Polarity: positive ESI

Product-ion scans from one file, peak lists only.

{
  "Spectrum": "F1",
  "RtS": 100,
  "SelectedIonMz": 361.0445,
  "peak_list": [[361.0445,100]]
}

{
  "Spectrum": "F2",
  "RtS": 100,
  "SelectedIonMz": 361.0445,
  "peak_list": [[177.0225,55],[195.0330,51],[223.0271,26],[255.0356,100],[283.0315,92],[301.0410,34]]
}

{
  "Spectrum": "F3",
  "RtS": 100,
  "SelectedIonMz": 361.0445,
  "peak_list": [[92.0281,79],[177.0210,83],[195.0332,56],[255.0355,83],[283.0305,100]]
}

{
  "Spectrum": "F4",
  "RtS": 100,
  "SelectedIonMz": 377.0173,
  "peak_list": [[361.0445,73],[362.0473,15],[367.0623,45],[377.0173,100]]
}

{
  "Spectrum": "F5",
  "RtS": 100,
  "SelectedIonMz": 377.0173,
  "peak_list": [[61.0112,20],[150.9511,97],[168.9617,100],[252.9978,38],[271.0097,21],[299.0021,40]]
}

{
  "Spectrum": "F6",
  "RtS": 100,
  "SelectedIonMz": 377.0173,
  "peak_list": [[61.0112,31],[150.9510,100],[168.9617,78],[252.9984,41],[299.0017,41]]
}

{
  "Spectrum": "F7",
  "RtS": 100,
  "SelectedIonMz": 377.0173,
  "peak_list": [[150.9511,100],[168.9603,67]]
}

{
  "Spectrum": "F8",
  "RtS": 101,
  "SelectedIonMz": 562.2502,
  "peak_list": [[211.0550,23],[227.1275,70],[249.1094,35],[343.0883,56],[436.0668,57],[437.0731,31],[440.0629,21],[562.2504,100]]
}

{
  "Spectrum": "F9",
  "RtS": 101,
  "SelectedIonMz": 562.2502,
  "peak_list": [[92.0282,17],[136.0617,100],[562.2499,51]]
}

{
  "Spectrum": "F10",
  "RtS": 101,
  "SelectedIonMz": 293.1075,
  "peak_list": [[193.1587,14],[274.6136,7],[293.1075,100]]
}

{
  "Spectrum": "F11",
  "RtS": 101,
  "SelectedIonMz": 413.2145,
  "peak_list": [[413.2144,100]]
}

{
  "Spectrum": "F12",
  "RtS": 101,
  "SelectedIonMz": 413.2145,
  "peak_list": [[413.2146,100]]
}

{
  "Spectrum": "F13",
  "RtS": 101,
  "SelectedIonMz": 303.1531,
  "peak_list": [[301.1539,35],[303.1531,100]]
}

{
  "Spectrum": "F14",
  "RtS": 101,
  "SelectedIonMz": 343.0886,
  "peak_list": [[191.1068,4],[211.0549,30],[212.0521,3],[227.1277,100],[228.1312,13],[244.1543,10],[249.1096,58],[250.0620,17],[250.1130,7],[251.0599,2],[272.1856,10],[305.1417,15],[306.1013,4],[306.1442,2],[328.0415,3],[343.0887,54]]
}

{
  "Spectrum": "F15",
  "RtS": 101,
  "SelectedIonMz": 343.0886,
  "peak_list": [[177.0555,6],[193.0538,11],[205.0539,8],[211.0640,19],[223.0640,100],[241.0745,38],[253.0746,7],[265.0748,31],[271.0854,12],[283.0853,87],[301.0963,16],[343.0892,52]]
}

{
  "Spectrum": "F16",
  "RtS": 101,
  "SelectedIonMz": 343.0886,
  "peak_list": [[92.0292,9],[193.0540,12],[211.0646,19],[223.0641,96],[241.0747,39],[253.0753,13],[265.0739,22],[271.0862,14],[283.0854,100],[301.0969,20],[343.0891,54]]
}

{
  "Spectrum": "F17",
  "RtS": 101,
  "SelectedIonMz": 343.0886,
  "peak_list": [[92.0274,14],[211.0649,21],[223.0642,100],[241.0754,41],[265.0746,32],[271.0866,16],[283.0855,85],[301.0968,16],[343.0883,61]]
}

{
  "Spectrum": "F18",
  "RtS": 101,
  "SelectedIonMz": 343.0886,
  "peak_list": [[79.0217,64],[92.0280,92],[223.0647,100]]
}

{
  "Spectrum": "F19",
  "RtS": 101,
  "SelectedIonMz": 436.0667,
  "peak_list": [[191.1068,4],[211.0549,30],[227.1277,100],[228.1312,13],[244.1543,10],[249.1096,58],[250.0620,17],[250.1130,7],[272.1856,10],[305.1417,15],[343.0887,54],[344.0919,8],[349.1060,8],[357.0651,4],[359.0609,52],[360.0639,9],[361.0603,7],[405.1266,5],[421.1025,46],[422.1058,8],[423.0995,4],[436.0669,60]]
}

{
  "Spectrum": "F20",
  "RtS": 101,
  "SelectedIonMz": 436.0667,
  "peak_list": [[55.9350,6],[147.9640,4],[165.9726,3],[167.9540,6],[185.9641,10],[191.9535,21],[192.9621,4],[197.9609,5],[206.0030,3],[208.0167,6],[209.9645,22],[210.9721,5],[213.9927,2],[221.9970,5],[222.0338,3],[266.0240,6],[268.0415,2],[273.9956,20],[280.0506,3],[298.0609,8],[328.0426,100],[358.0539,31]]
}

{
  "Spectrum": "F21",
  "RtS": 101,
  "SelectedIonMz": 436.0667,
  "peak_list": [[55.9352,7],[92.0281,5],[147.9640,7],[167.9538,7],[185.9640,17],[191.9536,29],[192.9623,8],[206.0023,5],[208.0179,5],[209.9646,29],[221.9975,7],[266.0244,7],[273.9953,26],[280.0490,5],[298.0609,11],[328.0035,5],[328.0426,100],[358.0534,36]]
}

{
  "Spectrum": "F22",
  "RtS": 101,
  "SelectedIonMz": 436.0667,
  "peak_list": [[55.9352,7],[165.9733,6],[167.9544,8],[185.9643,11],[191.9535,25],[208.0183,8],[209.9642,25],[220.0175,6],[266.0229,8],[273.9956,21],[298.0614,7],[328.0036,7],[328.0424,100],[328.0805,7],[358.0551,38]]
}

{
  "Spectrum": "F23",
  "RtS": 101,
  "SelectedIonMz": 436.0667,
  "peak_list": [[191.9537,24],[209.9642,33],[273.9957,25],[328.0424,100]]
}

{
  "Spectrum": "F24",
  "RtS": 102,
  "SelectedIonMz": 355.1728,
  "peak_list": [[92.0276,7],[137.0965,7],[355.1727,100]]
}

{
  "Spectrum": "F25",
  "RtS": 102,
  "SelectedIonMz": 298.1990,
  "peak_list": [[297.1960,100],[298.1990,22]]
}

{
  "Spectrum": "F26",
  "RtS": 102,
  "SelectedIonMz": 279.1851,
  "peak_list": [[179.6764,66],[279.1851,100]]
}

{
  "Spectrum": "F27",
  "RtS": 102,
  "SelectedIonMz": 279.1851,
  "peak_list": [[279.1854,100]]
}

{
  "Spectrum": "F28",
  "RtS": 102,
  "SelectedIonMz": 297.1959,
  "peak_list": [[279.1851,1],[297.1960,100]]
}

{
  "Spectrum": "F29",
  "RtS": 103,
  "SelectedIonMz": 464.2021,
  "peak_list": [[464.2017,100]]
}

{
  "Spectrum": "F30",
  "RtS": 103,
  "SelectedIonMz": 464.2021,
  "peak_list": [[92.0263,100],[464.2000,100]]
}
